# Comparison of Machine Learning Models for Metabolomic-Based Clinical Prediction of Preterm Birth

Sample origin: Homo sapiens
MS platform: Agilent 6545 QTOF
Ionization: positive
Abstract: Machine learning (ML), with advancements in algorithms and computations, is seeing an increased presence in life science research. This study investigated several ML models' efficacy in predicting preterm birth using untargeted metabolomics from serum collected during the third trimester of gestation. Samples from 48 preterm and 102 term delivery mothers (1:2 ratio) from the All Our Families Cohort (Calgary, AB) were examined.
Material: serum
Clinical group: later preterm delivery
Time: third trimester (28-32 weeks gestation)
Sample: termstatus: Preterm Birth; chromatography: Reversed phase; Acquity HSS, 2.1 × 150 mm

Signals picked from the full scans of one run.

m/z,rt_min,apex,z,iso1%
331.187,10.05,2.2e3,1,17
278.145,10.05,1.2e3,2,35
541.323,10.05,9.0e2,-,-
523.249,10.05,2.0e3,1,24
485.354,10.05,1.0e3,-,-
257.151,10.05,9.9e2,-,-
503.658,10.05,9.6e2,3,75
465.819,10.06,5.3e3,2,48
329.207,10.06,1.8e3,1,22
327.192,10.06,1.7e3,1,24
519.985,10.06,1.0e3,-,-
235.167,10.06,9.6e2,-,-
607.383,10.06,5.4e3,2,58
674.503,10.06,2.4e3,-,-
605.407,10.06,2.1e3,-,-
457.305,10.06,1.4e3,-,-
140.068,10.07,3.2e3,-,-
462.304,10.07,1.3e3,1,25
584.347,10.07,1.0e3,-,-
962.591,10.08,2.5e3,1,48
534.292,10.09,2.0e3,1,38
459.246,10.09,1.1e3,-,-
808.474,10.09,9.9e2,2,61
957.630,10.09,9.4e2,1,51
524.298,10.10,3.0e3,2,56
296.145,10.10,1.7e3,2,33
526.302,10.10,1.7e3,2,56
295.643,10.10,1.5e3,-,-
522.794,10.10,1.5e3,-,-
586.307,10.10,7.0e3,-,-
276.633,10.10,2.0e3,2,33
297.146,10.11,4.1e3,-,-
762.978,10.11,3.1e3,2,76
580.290,10.11,2.7e3,1,26
913.604,10.11,2.2e3,1,45
298.144,10.11,1.8e3,2,33
523.297,10.11,1.6e3,2,51
799.979,10.11,1.2e3,2,69
595.255,10.11,1.0e3,1,56
587.310,10.12,1.5e3,-,-
297.647,10.12,1.5e3,-,-
790.994,10.13,1.8e3,2,94
540.821,10.13,1.3e3,-,-
214.216,10.13,2.4e3,1,14
292.654,10.14,3.8e3,2,35
574.379,10.15,9.9e2,2,64
603.297,10.15,2.5e3,-,-
445.312,10.15,2.0e3,-,-
583.344,10.16,3.2e3,-,-
98.984,10.16,3.0e3,-,-
583.393,10.16,2.8e3,-,-
488.982,10.16,1.1e3,3,70
312.228,10.16,9.0e2,-,-
309.181,10.17,4.2e3,1,18
451.265,10.17,9.7e2,-,-
583.895,10.17,9.2e2,-,-
586.373,10.17,1.4e3,-,-
511.286,10.18,1.3e3,1,27
140.067,10.18,3.1e3,-,-
582.892,10.19,4.3e3,-,-
869.578,10.19,2.5e3,1,42
724.458,10.19,9.6e2,-,-
702.443,10.20,1.4e3,2,74
523.249,10.20,1.0e3,1,34
585.370,10.20,6.9e3,2,58
490.634,10.20,1.2e3,3,78
699.965,10.20,1.2e3,-,-
365.265,10.20,8.7e2,-,-
630.476,10.21,2.3e3,-,-
435.293,10.21,1.4e3,2,40
544.336,10.22,7.2e3,1,23
443.806,10.22,6.0e3,2,43
365.192,10.22,4.0e3,1,16
476.293,10.22,1.2e3,-,-
700.467,10.22,9.0e2,2,55
558.401,10.22,8.7e2,-,-
280.654,10.23,3.0e3,2,32
377.192,10.23,1.2e3,-,-
560.879,10.23,5.6e3,2,58
475.959,10.23,1.6e3,-,-
447.286,10.23,1.4e3,-,-
525.265,10.23,1.2e3,-,-
321.240,10.23,9.3e2,-,-
343.223,10.24,6.2e3,1,16
552.363,10.24,1.5e3,2,43
319.223,10.25,3.3e3,-,-
563.859,10.26,5.3e3,-,-
474.306,10.26,1.1e3,-,-
570.353,10.27,1.2e3,1,33
461.618,10.27,1.1e3,-,-
263.197,10.28,1.1e3,-,-
69.994,10.29,4.8e3,-,-
611.301,10.29,1.6e3,1,34
678.454,10.29,1.5e3,-,-
826.556,10.29,1.6e3,-,-
461.283,10.29,1.4e3,-,-
421.793,10.30,3.7e3,2,48
243.134,10.30,1.6e3,1,18
680.931,10.30,1.6e3,-,-
413.279,10.30,1.1e3,-,-
